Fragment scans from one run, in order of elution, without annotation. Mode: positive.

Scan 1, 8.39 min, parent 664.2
56.8:2.89;
70.7:100.00;
71.7:2.52;
71.7:5.47;
72.7:12.87;
84.6:4.20;
86.6:14.70;
115.4:3.59;
120.3:11.85;
133.2:2.82;
141.2:3.29;
148.1:5.24;
155.1:3.29;
169.0:4.33;
216.9:3.02;
216.9:13.10;
225.9:2.55;
229.8:2.52;
243.9:3.12;
244.9:52.93;
245.9:6.25;
267.9:9.77;
460.4:3.32;
490.8:12.42;
491.8:3.42;
559.0:3.05;
662.2:20.92;
664.2:5.10

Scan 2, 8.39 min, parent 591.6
70.7:100.00;
72.7:3.95;
95.5:3.75;
102.4:2.94;
116.3:6.35;
120.3:9.51;
122.3:11.47;
166.0:41.53;
169.1:50.20;
170.1:3.32;
181.0:5.54;
183.0:8.54;
196.9:57.42;
197.9:5.97;
208.9:15.73;
209.9:2.92;
210.9:20.02;
234.9:4.12;
262.9:88.18;
263.9:10.77;
298.0:3.29;
326.1:38.55;
326.2:4.82;
327.1:7.23;
374.4:4.86;
392.6:5.50;
474.6:4.47;
591.6:18.48

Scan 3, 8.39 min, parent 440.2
70.7:100.00;
71.7:4.86;
72.7:1.75;
84.6:2.07;
86.6:28.64;
98.5:10.77;
110.4:2.15;
116.3:2.96;
126.3:5.05;
147.1:1.37;
155.2:1.12;
183.0:22.17;
184.0:1.44;
194.9:2.11;
210.9:18.32;
211.9:1.09;
211.9:1.48;
228.9:24.24;
229.9:1.14;
229.9:2.18;
326.1:26.22;
327.2:4.96

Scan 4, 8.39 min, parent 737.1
70.7:100.00;
71.7:4.68;
72.7:17.16;
84.6:6.69;
86.6:14.39;
102.4:5.52;
120.3:12.54;
127.3:4.81;
141.2:2.98;
143.2:8.77;
155.1:10.91;
198.9:5.95;
216.9:8.95;
226.9:4.43;
228.9:3.84;
244.9:19.74;
283.9:5.62;
316.0:28.42;
317.1:3.20;
339.2:3.51;
397.7:4.43;
487.8:3.87;
490.8:7.89;
516.2:9.36;
517.3:3.69;
563.0:13.12;
564.1:4.07;
737.1:3.23

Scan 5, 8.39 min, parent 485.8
70.7:100.00;
71.7:3.83;
72.7:5.41;
84.6:6.79;
84.6:16.13;
85.6:3.16;
86.6:13.42;
87.6:4.44;
110.4:5.77;
116.3:5.77;
120.3:13.42;
122.3:3.52;
127.3:9.64;
129.3:3.21;
130.3:5.31;
138.2:3.32;
155.1:7.76;
169.0:3.21;
170.1:3.62;
183.0:5.10;
212.9:5.77;
216.9:13.22;
217.9:6.63;
244.9:3.42;
261.9:7.86;
337.2:6.59;
359.3:13.37;
359.4:3.16

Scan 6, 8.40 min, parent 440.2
69.7:2.39;
70.7:100.00;
71.7:4.51;
84.6:1.37;
84.6:1.57;
86.6:31.20;
87.6:3.20;
98.5:11.25;
116.3:1.45;
126.3:13.42;
147.1:1.05;
155.2:4.61;
156.2:1.65;
167.1:1.48;
183.0:41.33;
184.0:3.99;
194.9:2.58;
210.9:37.62;
211.9:5.59;
212.9:1.99;
228.9:39.31;
229.9:1.59;
326.1:38.72;
327.2:5.53

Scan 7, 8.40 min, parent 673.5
70.7:100.00;
71.7:3.84;
86.6:16.32;
87.6:4.90;
87.6:2.68;
88.5:3.31;
120.3:2.75;
122.3:3.31;
125.3:8.47;
136.2:3.88;
150.1:2.68;
156.1:5.92;
167.0:10.68;
184.0:8.73;
200.9:6.24;
211.9:47.09;
212.9:4.90;
228.9:2.47;
228.9:65.33;
229.9:5.99;
238.9:4.74;
244.9:2.29;
263.9:2.96;
309.0:2.54;
343.2:5.60;
423.9:3.28;
441.2:30.54;
442.2:8.27

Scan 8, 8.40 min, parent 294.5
68.7:4.20;
69.7:1.39;
70.7:100.00;
71.7:5.68;
86.6:14.43;
95.5:46.31;
96.5:3.63;
103.4:2.52;
105.4:1.88;
110.4:2.23;
116.3:16.26;
120.3:2.04;
120.3:6.67;
122.3:63.87;
123.3:3.15;
126.8:2.93;
150.1:5.53;
167.0:1.82;
169.1:3.53;
170.1:1.11;
192.9:1.36;
196.9:1.43;
234.9:6.64;
235.9:1.88;
262.9:2.38

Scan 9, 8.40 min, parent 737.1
70.7:100.00;
72.7:5.34;
73.7:2.31;
86.6:9.17;
102.4:3.16;
110.4:4.46;
116.3:2.31;
120.3:7.20;
127.3:6.99;
141.2:3.25;
143.2:8.25;
155.1:4.83;
171.0:9.80;
228.9:5.73;
244.9:16.81;
244.9:5.97;
267.9:4.49;
283.9:6.02;
316.0:28.52;
317.0:2.86;
339.2:3.11;
397.7:2.33;
490.8:5.87;
516.2:11.82;
517.3:7.54;
563.0:14.79;
564.1:4.17;
737.1:3.27

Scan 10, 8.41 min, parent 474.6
57.8:11.43;
70.7:100.00;
71.7:8.42;
72.7:22.85;
84.6:13.01;
84.6:25.39;
86.6:36.04;
95.5:29.20;
110.4:14.92;
116.3:18.90;
122.3:47.14;
130.2:8.89;
130.2:7.30;
130.3:8.42;
146.1:8.73;
183.0:9.20;
185.0:15.23;
216.9:8.10;
228.9:10.95;
229.9:14.44;
234.9:10.95;
242.9:8.42;
260.9:8.42;
262.9:27.61;
264.8:7.14;
268.3:8.10;
310.0:9.68;
315.5:7.62

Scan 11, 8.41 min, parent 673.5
70.7:65.92;
86.6:10.65;
87.6:1.51;
88.5:1.58;
110.3:1.77;
125.3:6.21;
139.2:2.12;
156.1:3.91;
167.0:9.70;
184.0:10.91;
194.9:3.68;
200.9:9.87;
210.9:1.74;
211.9:66.85;
212.9:7.98;
228.9:4.15;
228.9:100.00;
229.9:1.82;
229.9:12.38;
238.9:2.61;
263.9:1.85;
309.0:1.75;
326.1:2.51;
343.2:3.22;
423.9:2.63;
441.2:28.96;
442.2:5.91;
656.0:2.76

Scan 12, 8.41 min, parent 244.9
70.7:100.00;
71.7:2.88;
81.6:1.51;
84.6:3.24;
84.6:1.84;
91.5:3.35;
92.5:1.69;
98.5:2.64;
98.5:6.53;
103.4:12.68;
105.4:1.69;
120.3:52.59;
121.3:3.50;
125.3:3.98;
131.2:3.65;
137.2:3.12;
148.1:4.45;
153.1:4.54;
154.1:36.52;
155.1:3.62;
168.0:1.34;
172.0:11.19;
173.0:1.96;
189.0:1.75;
199.9:1.60;
216.9:9.59;
217.9:2.47;
244.9:22.63

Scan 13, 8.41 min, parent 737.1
70.7:100.00;
71.7:5.74;
72.7:19.14;
84.6:4.91;
86.6:17.87;
120.3:6.41;
127.3:4.17;
141.2:3.37;
143.2:12.89;
155.1:9.89;
156.1:3.64;
198.9:3.97;
200.9:3.44;
216.9:6.71;
226.9:5.24;
244.9:12.16;
244.9:3.91;
267.9:8.85;
283.9:11.52;
316.0:39.97;
317.1:4.37;
397.7:5.01;
472.5:4.14;
490.8:4.41;
516.2:21.33;
517.3:7.04;
563.0:17.99;
564.1:4.74

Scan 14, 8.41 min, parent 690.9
70.7:50.00;
72.7:10.33;
84.6:5.25;
84.6:3.94;
86.6:100.00;
87.6:5.14;
102.4:14.07;
110.4:7.83;
120.3:3.34;
129.2:2.88;
129.3:2.96;
136.2:3.34;
170.0:2.64;
185.0:8.34;
196.9:3.23;
214.9:9.38;
229.9:18.77;
230.8:41.48;
230.9:4.16;
232.9:2.96;
242.9:47.02;
243.9:5.68;
329.1:2.88;
330.1:5.44;
356.3:30.27;
357.3:10.41;
456.4:8.59;
457.4:2.72

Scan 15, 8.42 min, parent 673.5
70.7:44.90;
71.7:1.70;
86.6:5.60;
122.3:1.21;
125.3:5.68;
139.2:1.43;
141.2:1.11;
156.1:2.70;
167.0:7.50;
183.0:1.81;
184.0:9.42;
194.9:3.54;
200.9:8.29;
211.9:80.86;
212.9:9.61;
228.9:6.60;
228.9:100.00;
229.9:11.11;
230.9:1.36;
238.9:2.61;
309.0:2.57;
326.1:3.03;
343.2:2.75;
423.9:1.34;
441.2:25.78;
442.2:5.73;
656.0:1.74;
673.5:1.27

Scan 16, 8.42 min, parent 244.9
57.8:1.02;
70.7:100.00;
71.7:3.90;
77.6:1.68;
91.5:4.43;
98.5:3.55;
103.4:9.16;
104.4:1.80;
105.4:1.23;
120.3:54.98;
121.3:2.46;
125.3:1.89;
126.3:1.87;
131.2:3.62;
133.2:1.14;
137.2:1.70;
144.2:1.85;
148.1:3.20;
153.1:9.46;
154.1:49.66;
155.1:4.28;
170.0:1.25;
172.0:7.62;
173.0:2.41;
189.0:3.15;
199.9:1.42;
216.9:7.31;
244.9:23.12

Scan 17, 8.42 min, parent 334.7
69.7:4.49;
70.7:4.20;
70.7:100.00;
71.7:4.40;
86.6:29.03;
87.6:1.25;
88.5:6.69;
96.5:2.75;
98.4:1.65;
110.3:1.62;
115.4:1.32;
122.3:1.07;
125.3:4.72;
141.2:4.33;
156.1:8.58;
167.0:8.76;
183.0:1.57;
184.0:3.93;
194.9:2.65;
200.9:13.07;
201.9:1.14;
211.9:3.38;
228.9:5.40;
238.9:1.67;
309.0:1.56

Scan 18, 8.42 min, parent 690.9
70.7:54.64;
72.7:12.03;
84.6:5.50;
84.6:2.95;
86.6:100.00;
98.5:4.36;
101.5:2.86;
102.4:6.97;
110.4:10.27;
155.1:3.89;
181.0:2.80;
185.0:4.87;
212.9:3.02;
214.9:8.54;
215.9:3.05;
228.9:2.61;
229.9:22.39;
230.8:40.80;
231.8:6.06;
242.9:39.65;
243.9:5.46;
330.1:2.80;
342.2:3.86;
356.3:33.33;
357.3:6.12;
428.1:4.93;
456.4:10.68;
529.5:3.27

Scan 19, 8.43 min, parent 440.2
69.7:2.70;
70.7:100.00;
71.7:3.43;
86.6:25.07;
87.6:1.51;
98.5:12.13;
104.4:1.02;
126.3:10.58;
155.2:3.36;
183.0:41.48;
184.0:4.32;
194.9:2.10;
210.9:41.48;
211.9:1.33;
211.9:4.02;
228.9:25.29;
229.9:3.27;
326.1:34.20;
327.2:4.27;
440.2:1.02

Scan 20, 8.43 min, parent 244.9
70.7:100.00;
71.7:3.92;
77.6:1.76;
84.6:2.56;
91.5:4.34;
98.5:1.50;
98.5:11.49;
99.5:1.64;
103.4:6.34;
105.4:1.90;
105.4:3.04;
120.3:66.60;
121.3:7.83;
126.2:1.26;
131.2:1.42;
148.1:3.61;
153.1:4.48;
154.1:41.53;
155.1:2.25;
172.0:7.24;
173.0:2.52;
189.0:2.49;
199.9:1.35;
199.9:2.04;
216.9:12.19;
217.9:1.95;
225.8:1.38;
244.9:15.66

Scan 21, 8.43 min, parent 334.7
69.7:6.01;
70.7:3.49;
70.7:100.00;
71.7:4.35;
86.6:31.32;
87.6:2.53;
87.6:2.46;
88.5:5.66;
96.5:1.74;
98.4:1.97;
110.3:1.44;
113.4:1.04;
125.3:5.89;
139.2:1.18;
141.2:3.81;
156.1:7.69;
166.0:1.04;
167.0:8.63;
168.0:1.02;
184.0:4.65;
194.9:2.96;
200.9:12.99;
201.9:1.38;
211.9:3.24;
228.9:3.14;
238.9:2.27;
309.0:1.42

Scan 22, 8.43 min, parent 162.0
51.8:1.36;
63.7:5.22;
65.7:2.65;
69.7:1.69;
74.1:1.19;
77.6:2.62;
89.5:48.12;
90.5:1.92;
90.5:4.43;
91.5:1.69;
92.5:4.12;
105.4:1.43;
116.3:10.86;
117.3:1.19;
120.3:7.07;
129.2:1.10;
137.2:0.89;
144.1:34.86;
145.1:4.07;
146.1:1.57;
154.1:1.03;
162.0:100.00;
162.1:0.82

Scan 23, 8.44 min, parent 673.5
70.7:47.44;
71.7:1.63;
86.6:6.20;
87.6:1.44;
122.3:1.02;
125.3:4.02;
139.2:1.73;
141.2:1.21;
156.1:2.03;
167.0:5.77;
183.0:1.12;
184.0:8.59;
194.9:3.68;
200.9:8.09;
211.9:74.27;
212.9:6.74;
228.9:3.63;
228.9:100.00;
229.9:10.20;
238.9:2.51;
309.0:1.92;
326.1:2.73;
343.2:2.78;
423.9:1.90;
441.2:18.51;
442.2:4.06;
656.0:1.17

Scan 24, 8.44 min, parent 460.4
55.8:1.09;
70.7:100.00;
71.7:4.71;
72.7:14.29;
86.6:1.67;
98.5:8.33;
120.3:2.00;
126.3:6.68;
141.2:1.37;
169.1:33.59;
170.1:3.04;
194.9:2.16;
196.9:27.47;
197.9:2.37;
262.9:18.33;
263.9:2.49;
360.3:22.00;
361.3:4.41

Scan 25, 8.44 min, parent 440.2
69.7:2.49;
70.7:100.00;
71.7:4.11;
86.6:21.28;
87.6:1.96;
98.5:9.47;
126.3:8.67;
167.0:1.17;
183.0:28.12;
184.0:3.35;
194.9:2.37;
210.9:23.35;
211.9:2.00;
228.9:27.93;
229.9:2.92;
326.1:26.64;
327.2:3.82;
440.2:1.32

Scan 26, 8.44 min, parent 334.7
69.7:4.44;
70.7:3.37;
70.7:100.00;
71.7:4.26;
85.6:1.31;
86.6:32.08;
87.6:1.54;
87.6:1.42;
88.5:4.86;
96.5:1.76;
98.4:1.97;
125.3:5.26;
139.2:1.57;
141.2:4.65;
156.1:7.71;
166.0:1.20;
167.0:9.67;
184.0:4.84;
194.9:2.64;
200.9:11.04;
201.9:1.11;
211.9:3.92;
228.9:3.73;
238.9:1.34

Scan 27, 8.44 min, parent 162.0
62.8:1.14;
63.7:5.26;
65.7:7.65;
69.7:2.47;
77.6:4.96;
89.5:63.87;
90.5:2.45;
90.5:4.34;
92.5:4.49;
93.5:1.33;
94.5:3.79;
99.4:2.06;
100.4:1.41;
105.4:1.22;
116.3:16.67;
120.3:6.95;
144.1:61.82;
145.1:3.26;
154.1:1.08;
161.9:0.69;
162.0:100.00

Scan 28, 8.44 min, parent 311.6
56.8:9.85;
61.8:16.85;
69.7:11.15;
70.7:100.00;
71.7:13.73;
71.7:17.61;
84.6:9.85;
86.6:27.22;
88.5:12.70;
93.5:9.33;
104.4:10.11;
110.4:12.95;
112.4:8.55;
120.3:10.88;
120.3:24.35;
125.3:10.63;
155.1:12.70;
157.1:8.55;
166.1:8.03;
169.0:8.55;
180.0:9.33;
184.0:9.58;
209.9:10.36;
224.9:9.33;
241.9:8.29;
265.8:9.06;
277.9:10.36;
283.0:13.48

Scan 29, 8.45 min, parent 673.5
70.7:42.87;
71.7:1.62;
86.6:5.28;
125.3:4.96;
139.2:1.51;
156.1:2.73;
167.0:6.91;
184.0:8.71;
194.9:3.85;
200.9:8.81;
211.9:80.52;
212.9:8.61;
228.9:4.88;
228.9:100.00;
229.9:11.38;
238.9:2.66;
263.9:1.10;
309.0:2.01;
326.1:4.04;
343.2:3.07;
423.9:1.56;
441.2:21.58;
442.2:4.25;
656.0:1.56;
673.5:1.28

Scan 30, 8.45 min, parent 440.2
69.7:2.53;
70.7:100.00;
71.7:4.35;
84.6:1.05;
84.6:1.15;
86.6:24.67;
87.6:1.08;
98.5:8.28;
126.3:8.37;
142.2:1.10;
155.2:1.22;
183.0:25.98;
184.0:2.47;
194.9:1.23;
210.9:19.04;
211.9:1.00;
211.9:2.33;
228.9:23.16;
229.9:1.59;
326.1:27.73;
327.2:4.67

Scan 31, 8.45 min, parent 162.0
63.7:4.67;
65.7:3.23;
69.7:4.53;
76.6:1.28;
77.6:1.10;
89.5:38.31;
90.5:2.45;
92.5:2.18;
94.5:2.30;
105.4:1.54;
116.3:9.36;
117.3:1.06;
120.3:6.90;
144.1:40.06;
145.1:4.32;
146.1:0.61;
162.0:100.00

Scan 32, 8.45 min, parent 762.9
70.7:100.00;
71.7:5.29;
72.7:8.37;
74.7:4.08;
84.6:3.66;
86.6:57.52;
87.6:5.42;
87.6:3.67;
101.5:5.23;
102.4:3.84;
125.3:8.53;
147.1:7.59;
157.1:4.70;
167.0:12.13;
173.0:22.07;
175.0:3.76;
200.9:6.92;
211.9:31.35;
212.9:3.86;
228.9:46.97;
243.9:35.42;
244.9:4.08;
301.0:13.49;
314.1:5.36;
356.3:5.29;
441.2:37.28;
442.2:9.03;
556.0:3.54

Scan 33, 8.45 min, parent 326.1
56.8:9.25;
68.7:5.74;
70.7:100.00;
71.7:9.25;
72.7:21.03;
77.6:4.38;
86.6:38.06;
94.5:4.87;
99.4:5.35;
110.4:5.94;
115.4:4.19;
116.3:10.42;
117.3:6.23;
120.3:5.06;
140.7:5.26;
147.1:5.45;
149.1:3.21;
167.0:4.67;
183.0:3.51;
184.0:3.31;
197.9:3.60;
204.9:3.60;
216.9:3.60;
226.9:3.70;
233.8:4.77;
241.8:4.28;
265.9:3.51;
268.4:4.38

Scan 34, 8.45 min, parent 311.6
60.8:13.40;
65.7:12.32;
70.7:100.00;
71.7:32.59;
77.6:22.46;
78.6:10.87;
84.6:34.06;
84.6:11.60;
87.6:17.03;
91.5:30.08;
109.4:18.85;
113.4:10.15;
122.3:13.77;
122.3:14.49;
130.3:10.50;
138.2:15.58;
142.2:11.23;
150.1:13.40;
152.1:11.60;
153.1:10.50;
157.1:13.40;
158.0:9.06;
160.1:8.70;
172.0:14.86;
195.9:9.42;
207.9:10.15;
250.9:13.40;
304.9:16.66

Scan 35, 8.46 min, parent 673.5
70.7:44.95;
71.7:1.70;
86.6:4.94;
122.3:1.09;
125.3:3.90;
139.2:1.05;
141.2:1.28;
156.1:1.76;
167.0:6.74;
184.0:8.79;
194.9:3.79;
200.9:8.03;
211.9:77.10;
212.9:6.95;
228.9:3.85;
228.9:100.00;
229.9:11.33;
230.9:1.14;
238.9:2.40;
263.9:1.17;
309.0:2.84;
326.1:2.49;
343.2:3.29;
423.9:1.75;
441.2:21.98;
442.2:4.63;
656.0:1.70;
673.5:1.17

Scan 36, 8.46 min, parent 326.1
55.8:5.77;
56.8:11.97;
60.8:5.77;
69.7:11.41;
70.7:100.00;
71.7:22.11;
72.7:34.50;
74.7:9.16;
86.6:54.79;
99.4:6.05;
107.4:5.91;
116.3:8.59;
120.3:8.17;
130.2:6.62;
131.2:6.48;
132.2:8.03;
132.2:9.30;
153.1:8.73;
156.1:8.87;
181.0:4.93;
183.0:6.20;
183.0:7.18;
184.0:5.35;
186.0:6.05;
205.9:6.05;
211.9:5.07;
221.9:6.05;
280.9:5.35

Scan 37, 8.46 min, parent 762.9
70.7:100.00;
84.6:7.81;
86.6:76.95;
87.6:7.72;
102.4:6.51;
125.3:7.34;
130.2:5.53;
139.2:6.67;
147.1:5.11;
167.0:8.29;
169.1:6.29;
173.0:11.79;
184.0:5.27;
196.9:7.21;
200.9:9.56;
211.9:38.82;
225.9:6.96;
228.9:37.04;
229.9:5.72;
242.9:7.24;
243.9:42.87;
244.9:6.73;
301.0:25.42;
302.0:6.13;
441.2:37.60;
442.2:14.36;
512.2:5.50;
556.0:6.83

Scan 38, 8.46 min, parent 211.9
70.7:29.54;
71.7:24.05;
71.7:16.03;
85.5:30.37;
86.6:49.78;
93.5:11.40;
98.5:25.73;
107.4:13.93;
114.4:12.24;
117.3:11.82;
129.2:11.40;
133.2:18.14;
140.1:27.86;
144.2:12.24;
146.0:18.14;
155.2:14.77;
156.0:18.57;
166.1:19.84;
167.0:55.27;
169.0:100.00;
170.0:62.01;
183.0:23.21;
184.9:17.72;
194.9:13.93;
197.9:22.36;
197.9:14.34;
208.9:16.03;
211.9:12.24

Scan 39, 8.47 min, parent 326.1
55.8:6.60;
60.8:6.35;
64.8:5.59;
69.7:6.60;
70.7:100.00;
71.7:7.50;
72.7:17.80;
86.5:8.01;
86.6:9.28;
86.6:5.84;
95.5:6.35;
112.4:9.79;
120.3:5.59;
120.3:17.03;
135.2:5.47;
141.2:5.47;
141.2:8.13;
153.1:6.35;
156.1:4.70;
156.1:4.83;
159.1:5.72;
167.1:8.01;
184.0:6.23;
185.0:5.33;
196.0:4.83;
228.8:4.70;
242.4:7.12;
277.9:5.84

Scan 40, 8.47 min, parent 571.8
70.7:100.00;
71.7:4.26;
72.7:22.51;
84.6:8.65;
84.6:14.72;
86.6:22.18;
87.6:3.52;
110.4:3.70;
115.4:11.55;
129.3:14.62;
133.2:8.57;
148.1:2.71;
158.1:2.71;
196.9:5.96;
197.9:9.88;
211.9:2.88;
212.9:9.80;
213.9:7.86;
225.9:17.14;
227.9:2.78;
229.9:99.41;
230.9:7.39;
231.9:3.00;
244.9:6.23;
329.1:2.91;
469.5:3.30;
521.8:3.38;
522.4:4.39

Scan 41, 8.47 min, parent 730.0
70.7:96.73;
72.7:25.05;
74.7:4.14;
84.6:6.21;
86.6:37.72;
101.5:5.78;
110.4:8.14;
115.4:5.06;
130.2:12.48;
141.2:4.96;
143.2:16.14;
147.1:13.15;
169.1:14.16;
171.0:23.12;
196.9:13.05;
243.9:100.00;
244.9:13.68;
267.9:4.29;
284.0:12.62;
315.1:4.62;
367.4:4.82;
381.6:12.24;
382.6:6.98;
441.2:19.18;
442.2:6.50;
481.8:5.92;
482.8:5.69;
730.0:4.24

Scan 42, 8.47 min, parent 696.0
70.7:64.06;
72.7:13.43;
84.6:9.11;
86.6:24.52;
98.5:4.73;
110.4:10.14;
122.3:4.25;
127.3:10.27;
143.2:4.66;
147.1:4.32;
148.1:6.37;
155.1:4.38;
167.0:4.66;
183.0:5.62;
214.9:5.27;
216.9:5.27;
228.9:4.59;
229.9:4.73;
243.9:6.65;
251.8:6.99;
319.1:4.25;
330.1:4.32;
341.2:6.37;
349.2:7.26;
512.1:4.45;
578.4:13.15;
580.3:4.52;
696.0:100.00

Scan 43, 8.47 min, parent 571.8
70.7:42.31;
71.7:1.81;
72.7:11.40;
84.6:1.64;
84.6:3.82;
86.6:8.61;
101.5:1.89;
102.4:1.23;
115.4:5.99;
116.3:1.17;
129.2:1.11;
129.3:9.97;
133.2:2.86;
183.0:1.07;
196.9:2.49;
197.9:4.07;
212.9:4.53;
225.9:8.09;
226.9:1.07;
227.9:1.54;
228.9:1.37;
229.9:100.00;
230.9:9.72;
244.9:1.31;
329.1:1.40;
339.2:1.80;
455.4:1.19;
469.5:1.26

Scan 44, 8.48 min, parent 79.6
47.8:11.90;
49.8:7.14;
60.7:1.81;
61.8:12.24;
62.8:7.76;
63.7:10.99;
64.7:100.00;
65.7:2.55;
66.2:2.32;
70.6:3.06;
79.6:2.27;
79.6:29.74

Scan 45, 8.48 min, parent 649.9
70.7:100.00;
71.7:6.63;
72.7:11.79;
84.6:10.47;
86.6:28.22;
98.5:8.69;
102.4:7.51;
104.4:20.83;
110.4:14.64;
120.3:14.55;
129.3:5.66;
153.1:7.48;
155.1:8.65;
181.0:5.13;
198.9:8.36;
208.9:10.79;
216.9:17.75;
226.9:10.82;
244.9:7.45;
288.0:6.60;
340.2:21.74;
358.3:5.93;
426.0:10.00;
448.2:26.03;
449.2:7.16;
454.3:6.63;
472.5:7.04;
649.9:7.71

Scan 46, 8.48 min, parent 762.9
70.7:100.00;
71.7:4.43;
72.7:9.59;
84.6:14.18;
86.6:39.53;
101.5:5.06;
102.4:4.47;
115.4:21.22;
167.0:4.33;
173.0:4.43;
197.9:4.35;
211.9:14.49;
214.9:4.77;
225.9:22.20;
228.9:16.76;
242.9:5.38;
243.9:10.14;
301.0:16.99;
302.0:4.39;
355.3:7.42;
356.3:6.78;
396.7:4.39;
441.2:13.29;
456.3:6.36;
473.6:27.98;
474.6:5.23;
509.1:4.33;
640.6:5.94

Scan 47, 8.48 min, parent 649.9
56.8:7.76;
61.8:4.04;
70.7:100.00;
71.7:4.02;
72.7:13.65;
84.6:14.37;
86.6:30.79;
102.4:9.38;
104.4:19.14;
110.4:7.83;
120.3:11.19;
153.1:8.00;
175.0:4.93;
181.0:7.15;
198.9:7.34;
206.9:4.51;
208.9:6.54;
216.9:17.60;
226.9:8.19;
244.9:5.99;
288.0:5.72;
340.2:22.84;
358.3:10.12;
426.0:7.96;
448.2:11.43;
454.3:4.79;
472.5:4.21;
649.9:4.93

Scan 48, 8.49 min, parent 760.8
70.7:100.00;
71.7:3.15;
72.7:7.58;
84.6:10.61;
86.6:26.10;
101.5:7.49;
102.4:3.37;
115.4:27.37;
129.2:3.55;
167.0:4.44;
173.0:4.00;
183.0:3.00;
211.9:7.20;
225.9:41.99;
226.9:3.55;
228.9:10.63;
243.9:6.71;
301.0:10.11;
355.3:14.37;
356.3:3.34;
379.5:3.74;
396.7:6.01;
441.2:9.68;
456.3:6.89;
473.6:35.35;
474.6:7.42;
509.1:4.35;
640.6:8.56

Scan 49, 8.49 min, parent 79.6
47.8:6.30;
48.4:1.20;
49.8:8.15;
61.8:10.21;
62.7:1.13;
62.7:7.23;
63.7:5.95;
64.7:100.00;
79.6:2.76;
79.6:44.58

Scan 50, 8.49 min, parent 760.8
70.7:100.00;
71.7:3.16;
72.7:4.57;
84.6:15.50;
86.6:37.65;
98.5:3.35;
101.5:6.91;
115.4:21.78;
116.3:3.37;
118.3:3.31;
167.0:3.51;
197.9:8.50;
211.9:13.50;
225.9:64.94;
226.9:5.28;
228.9:11.97;
243.9:7.54;
301.0:7.08;
327.1:5.22;
355.3:21.06;
356.3:3.93;
396.7:6.30;
441.2:6.89;
456.3:6.73;
473.6:39.48;
474.6:5.83;
509.1:5.07;
640.7:10.13

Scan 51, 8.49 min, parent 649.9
56.8:6.57;
70.7:100.00;
72.7:8.61;
84.6:13.87;
84.6:3.96;
86.6:33.30;
98.5:4.06;
102.4:8.86;
104.4:18.77;
110.4:6.19;
120.3:5.97;
153.1:9.36;
181.0:10.02;
198.9:10.42;
208.9:6.68;
216.9:10.61;
226.9:5.51;
244.9:6.76;
288.0:5.20;
340.1:19.38;
341.2:4.10;
358.3:9.48;
426.0:7.20;
429.0:4.62;
448.2:11.68;
454.3:4.17;
472.5:5.36;
649.9:7.22

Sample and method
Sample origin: Pseudomonas aeruginosa
Instrument: timsTOF Pro
Study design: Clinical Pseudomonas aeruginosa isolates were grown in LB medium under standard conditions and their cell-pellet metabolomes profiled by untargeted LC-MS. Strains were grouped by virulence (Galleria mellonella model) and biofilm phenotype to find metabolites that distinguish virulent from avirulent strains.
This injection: time: grown to OD600 about 2; material: bacterial cell pellet; extract: methanol; medium: LB medium; method: reversed-phase C18 LC-MS, ESI positive, timsTOF Pro; strain: isolate MHH16050
Study: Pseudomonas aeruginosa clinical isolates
